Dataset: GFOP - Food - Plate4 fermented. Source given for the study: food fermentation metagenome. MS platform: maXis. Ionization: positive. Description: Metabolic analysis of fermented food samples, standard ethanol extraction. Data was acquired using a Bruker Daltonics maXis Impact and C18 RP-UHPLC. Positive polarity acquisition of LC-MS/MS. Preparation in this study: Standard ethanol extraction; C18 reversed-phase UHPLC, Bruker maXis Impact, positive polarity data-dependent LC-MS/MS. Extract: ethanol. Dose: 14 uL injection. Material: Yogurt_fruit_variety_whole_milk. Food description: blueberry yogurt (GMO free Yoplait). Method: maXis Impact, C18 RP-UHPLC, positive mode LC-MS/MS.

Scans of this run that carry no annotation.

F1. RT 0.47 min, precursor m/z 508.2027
167.0893 <11>
166.0864 <100>
149.0591 <9>
145.0498 <2>
131.0507 <3>
121.0844 <6>
120.0811 <91>

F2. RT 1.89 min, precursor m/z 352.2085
258.1549 <3>
241.1286 <9>
225.1728 <3>
173.1273 <11>
164.0425 <7>
163.0392 <100>
145.0291 <8>
135.0441 <15>
128.1056 <3>
117.0351 <5>
86.0935 <3>

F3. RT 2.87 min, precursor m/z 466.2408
456.2094 <6>
419.1990 <5>
365.1888 <5>
304.0526 <15>
303.0515 <100>
226.0832 <4>
218.1203 <6>
217.1143 <19>
198.0883 <7>
129.1017 <10>

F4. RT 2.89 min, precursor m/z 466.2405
456.2034 <6>
411.1916 <6>
337.1523 <4>
315.2043 <5>
304.0558 <9>
303.0505 <100>
302.9861 <4>
226.1201 <4>
226.0779 <5>
217.1185 <28>
198.0905 <6>
181.0587 <6>
129.1018 <13>
86.0972 <6>
84.0440 <4>

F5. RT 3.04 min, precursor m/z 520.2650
420.1865 <9>
343.2366 <13>
339.0448 <10>
292.1262 <14>
276.1013 <9>
257.1603 <10>
251.1240 <8>
250.1198 <65>
240.1321 <25>
239.1497 <29>
233.0919 <14>
216.1461 <9>
215.1376 <67>
205.0962 <11>
191.0804 <15>
181.0950 <13>
147.0424 <8>
146.0897 <10>
146.0599 <25>
137.0789 <9>
136.0751 <100>
129.1025 <36>

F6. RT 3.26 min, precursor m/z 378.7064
377.1458 <37>
359.1331 <4>
263.1394 <6>
251.1495 <3>
245.0867 <3>
244.1298 <2>
244.0915 <17>
243.0878 <100>
234.1190 <2>
216.0782 <11>
200.0850 <4>
198.0665 <3>
172.0865 <17>
166.0643 <4>
129.1020 <6>
110.0714 <8>
84.0806 <2>

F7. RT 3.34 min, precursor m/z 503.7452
483.2224 <6>
476.2127 <5>
466.2020 <6>
460.7367 <15>
460.2264 <15>
419.6866 <5>
412.2038 <18>
411.7008 <19>
411.1818 <10>
369.1709 <5>
353.0635 <8>
324.1537 <6>
303.0497 <22>
282.1476 <6>
199.1059 <7>
185.0922 <29>
158.1017 <9>
157.0984 <100>
147.0748 <18>
130.0503 <24>
129.1035 <7>
70.0665 <32>

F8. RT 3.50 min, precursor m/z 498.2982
443.2631 <8>
425.2551 <18>
408.2390 <8>
407.2449 <6>
398.2421 <7>
372.2085 <6>
344.1939 <7>
333.0927 <7>
326.1801 <7>
325.1820 <6>
245.1331 <14>
244.1285 <100>
216.1303 <8>
198.0862 <6>
197.1289 <7>
170.0942 <6>
155.0811 <6>
147.0757 <47>
130.0479 <26>
129.1015 <30>
84.0819 <10>
70.0681 <9>

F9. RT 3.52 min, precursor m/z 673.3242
669.3544 <20>
570.2882 <19>
442.2297 <11>
401.7123 <11>
401.2088 <15>
383.1791 <12>
382.1766 <50>
355.1976 <28>
311.1416 <14>
283.1442 <31>
236.1125 <16>
235.1079 <100>
232.1306 <11>
227.1025 <14>
216.0988 <10>
208.1167 <12>
207.1133 <97>
199.1071 <11>
136.0755 <87>
133.0612 <22>
129.1017 <13>
120.0812 <64>

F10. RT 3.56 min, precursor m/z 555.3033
441.2365 <4>
399.2588 <9>
367.2050 <4>
351.1675 <5>
327.1344 <5>
299.1381 <22>
292.1312 <7>
268.1683 <7>
266.1515 <3>
257.1200 <4>
240.1343 <8>
239.1460 <4>
239.1102 <5>
203.1349 <4>
197.1306 <8>
169.1345 <9>
148.0597 <3>
146.0916 <4>
137.0801 <9>
136.0744 <100>
132.1003 <10>
129.1025 <10>

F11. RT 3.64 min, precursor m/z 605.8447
600.3480 <10>
560.2413 <7>
521.7903 <17>
521.2922 <43>
520.7908 <58>
511.7858 <9>
416.2315 <7>
415.7226 <17>
365.2031 <21>
312.1917 <42>
294.1880 <10>
268.1646 <15>
254.1240 <7>
233.1562 <7>
215.1408 <12>
211.1439 <53>
197.1279 <8>
184.1495 <9>
183.1501 <100>
171.1111 <12>
143.1183 <32>
70.0639 <9>

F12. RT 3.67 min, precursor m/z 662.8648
633.3396 <5>
622.0284 <100>
521.2891 <17>
520.7869 <33>
489.2413 <5>
416.2203 <6>
312.1933 <20>
286.1577 <9>
285.1561 <60>
268.1294 <8>
257.1599 <10>
245.1130 <13>
226.1166 <13>
217.1365 <5>
211.1439 <16>
187.0909 <9>
186.0876 <98>
184.1531 <7>
183.1492 <32>
159.0952 <9>
158.0924 <70>
141.0642 <12>

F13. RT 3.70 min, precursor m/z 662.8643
659.3372 <7>
622.0257 <100>
560.2684 <5>
540.0054 <7>
520.7847 <7>
490.2437 <14>
489.2367 <16>
392.1744 <8>
268.1677 <16>
246.1179 <40>
245.1128 <93>
218.1319 <9>
217.1331 <28>
186.0852 <7>
136.0769 <9>

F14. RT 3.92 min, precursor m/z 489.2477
487.2159 <100>
335.0930 <10>
331.0791 <5>
272.1378 <5>
233.1314 <4>
229.1535 <9>
136.0796 <4>
133.0901 <4>
129.1012 <9>
120.0817 <4>
84.0810 <4>

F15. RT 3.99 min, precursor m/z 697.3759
697.3751 <70>
649.8953 <8>
649.3926 <33>
648.8876 <83>
648.3873 <100>
639.8778 <11>
628.4139 <12>
590.8726 <18>
539.3224 <10>
534.8336 <14>
534.3320 <24>
500.3558 <9>
492.2893 <11>
491.7851 <18>
478.2916 <13>
477.7924 <15>
387.2708 <15>
229.1185 <20>
226.1199 <9>
201.1237 <52>
175.1199 <15>
86.0970 <15>

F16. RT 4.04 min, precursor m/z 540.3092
537.3051 <15>
440.2475 <7>
409.2458 <11>
391.2322 <10>
316.1875 <7>
308.1962 <15>
230.1163 <6>
228.1350 <12>
216.1437 <14>
215.1396 <100>
211.1447 <12>
201.1424 <14>
200.1397 <79>
195.1109 <9>
183.1496 <6>
183.1135 <17>
167.1172 <6>
155.1185 <23>
141.1033 <15>
126.0545 <7>
86.0973 <13>
70.0661 <7>

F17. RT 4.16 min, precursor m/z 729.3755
720.8730 <15>
720.3684 <15>
623.3212 <23>
521.2357 <11>
495.2231 <25>
424.1888 <37>
390.2238 <15>
389.2198 <47>
372.1928 <18>
371.2104 <12>
315.2047 <18>
276.1336 <58>
261.1228 <50>
258.1223 <21>
249.1410 <16>
248.1384 <100>
233.1283 <72>
231.1134 <32>
230.1298 <14>
187.1083 <69>
136.0766 <13>
129.1020 <39>

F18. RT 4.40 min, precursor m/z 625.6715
624.0336 <13>
623.0320 <75>
622.0295 <100>
594.3087 <3>
593.8033 <3>
559.0210 <3>
558.0172 <6>
541.0102 <7>
540.0071 <17>
478.9852 <3>
477.9925 <8>
475.9938 <5>
455.9858 <3>
415.9702 <2>
413.9774 <3>
393.9718 <4>
299.2087 <6>
281.1953 <3>
279.1700 <4>
183.1492 <2>
129.1010 <3>
120.0809 <15>

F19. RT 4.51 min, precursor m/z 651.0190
544.9636 <8>
471.2203 <7>
444.2292 <6>
326.1678 <20>
318.1799 <12>
316.1650 <9>
248.1469 <6>
247.1427 <44>
245.1291 <19>
244.0914 <10>
227.1030 <38>
220.1520 <16>
219.1487 <100>
218.1350 <10>
217.1346 <33>
199.1092 <13>
169.0982 <24>
141.0972 <10>
136.0749 <8>
129.1047 <17>
120.0815 <79>
70.0659 <7>

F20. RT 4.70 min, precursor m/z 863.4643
776.4297 <3>
656.3405 <2>
655.3417 <5>
609.3374 <3>
464.2548 <2>
463.2561 <4>
412.2175 <2>
384.2249 <2>
366.2191 <3>
365.2189 <7>
357.2149 <2>
337.2249 <7>
300.1922 <12>
299.1335 <3>
281.1237 <3>
245.1331 <13>
244.1291 <100>
227.1028 <3>
217.1327 <2>
201.1229 <8>
173.1296 <3>
147.0764 <12>

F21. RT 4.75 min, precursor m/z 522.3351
461.2901 <14>
421.2858 <13>
376.1992 <24>
365.2376 <18>
364.2358 <72>
324.2287 <12>
308.2016 <8>
279.1512 <10>
260.1585 <20>
252.1536 <15>
251.1494 <100>
234.1222 <21>
223.1561 <26>
211.1428 <39>
183.1490 <40>
166.0612 <23>
148.0774 <10>
147.0775 <76>
130.0495 <53>
110.0702 <13>
86.0957 <16>
84.0452 <9>

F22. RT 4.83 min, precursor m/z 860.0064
860.0035 <100>
851.4995 <22>
851.0009 <38>
850.4961 <41>
731.9557 <23>
731.4515 <41>
730.9531 <44>
615.8716 <37>
567.3097 <28>
454.2293 <27>
441.3045 <44>
437.2048 <33>
436.2175 <22>
338.1355 <34>
310.2118 <24>
258.1096 <81>
240.0979 <35>
231.1714 <35>
230.1139 <63>
197.1297 <39>
183.1503 <26>
169.1335 <45>

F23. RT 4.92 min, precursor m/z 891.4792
726.4217 <43>
725.4209 <100>
707.4084 <45>
626.3512 <29>
608.3378 <20>
584.3276 <22>
583.3242 <67>
476.2266 <19>
475.2216 <91>
455.2646 <19>
430.2359 <16>
397.2455 <23>
395.2651 <23>
331.1626 <49>
326.1722 <50>
314.1729 <24>
298.1750 <20>
296.1979 <31>
230.1138 <43>
227.1022 <49>
197.1287 <34>
173.1285 <18>

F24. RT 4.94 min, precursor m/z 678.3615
623.3528 <7>
622.3538 <27>
621.3503 <67>
593.3544 <16>
551.3181 <9>
550.3162 <15>
522.3201 <11>
492.2567 <10>
491.2523 <28>
471.2237 <8>
360.2072 <7>
359.7036 <13>
326.1712 <26>
298.1771 <12>
265.1555 <23>
245.1293 <7>
228.1056 <10>
227.1024 <100>
199.1081 <40>
166.0863 <21>
120.0813 <12>
70.0669 <8>

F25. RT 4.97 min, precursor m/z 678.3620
622.3602 <26>
621.3509 <72>
593.3568 <11>
550.3131 <20>
533.2820 <10>
522.3188 <16>
492.2537 <14>
491.2487 <34>
359.7053 <23>
326.1726 <35>
311.1781 <14>
298.1734 <13>
265.1535 <20>
249.1596 <26>
245.1285 <15>
227.1021 <100>
199.1069 <42>
166.0858 <22>
136.0742 <23>
120.0805 <15>
86.0977 <12>
70.0672 <24>

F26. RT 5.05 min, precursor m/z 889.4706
884.7217 <5>
397.2389 <5>
324.2303 <5>
316.1753 <8>
315.1757 <12>
314.1715 <100>
303.1743 <5>
302.1725 <14>
284.1615 <9>
251.1422 <6>
217.1195 <23>
217.0865 <5>
215.1400 <8>
202.1264 <5>
201.1234 <41>
187.1432 <21>
174.1321 <11>
173.1281 <57>
169.1357 <5>
110.0708 <7>
101.0710 <5>
86.0950 <11>

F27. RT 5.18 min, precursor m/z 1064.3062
673.3378 <3>
527.2822 <4>
526.2668 <4>
488.2538 <5>
397.2431 <4>
395.2302 <5>
342.1859 <18>
341.1822 <100>
302.1731 <7>
284.1614 <4>
245.1300 <5>
244.1297 <19>
227.1037 <2>
226.1177 <3>
201.1242 <8>
187.1441 <3>
183.1502 <3>
173.1278 <7>
169.1337 <3>
147.0799 <3>
136.0748 <3>
120.0811 <6>

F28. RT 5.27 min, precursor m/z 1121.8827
1094.6735 <58>
1008.8839 <46>
1008.5405 <56>
830.7974 <60>
744.0804 <54>
743.7474 <51>
731.4589 <77>
730.9511 <81>
615.8681 <51>
441.3091 <100>
421.1715 <57>
310.2114 <88>
292.1308 <54>
258.1079 <61>
231.1703 <69>
213.1606 <56>
211.1447 <46>
197.1282 <90>
185.1650 <85>
169.1334 <95>
136.0757 <92>
120.0807 <82>

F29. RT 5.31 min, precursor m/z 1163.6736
1163.6702 <72>
1152.6964 <17>
1151.6921 <27>
1049.0983 <10>
866.4495 <21>
865.4465 <50>
736.4023 <24>
609.3470 <11>
608.3428 <26>
580.3542 <12>
446.2907 <11>
445.2812 <51>
441.3073 <36>
421.1718 <14>
405.2148 <11>
333.2018 <18>
332.1974 <100>
292.1303 <11>
258.1078 <10>
219.1130 <35>
211.1427 <12>
191.1180 <11>

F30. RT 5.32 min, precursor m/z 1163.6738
1163.6718 <72>
1152.7034 <17>
1151.6851 <26>
866.4515 <17>
865.4434 <52>
737.3998 <15>
736.4011 <23>
608.3512 <26>
534.2527 <14>
495.2597 <18>
445.2815 <62>
441.3093 <50>
421.1746 <19>
405.2098 <15>
392.1927 <15>
333.2000 <18>
332.1957 <100>
292.1294 <14>
258.1094 <16>
219.1131 <60>
191.1185 <14>
120.0814 <18>
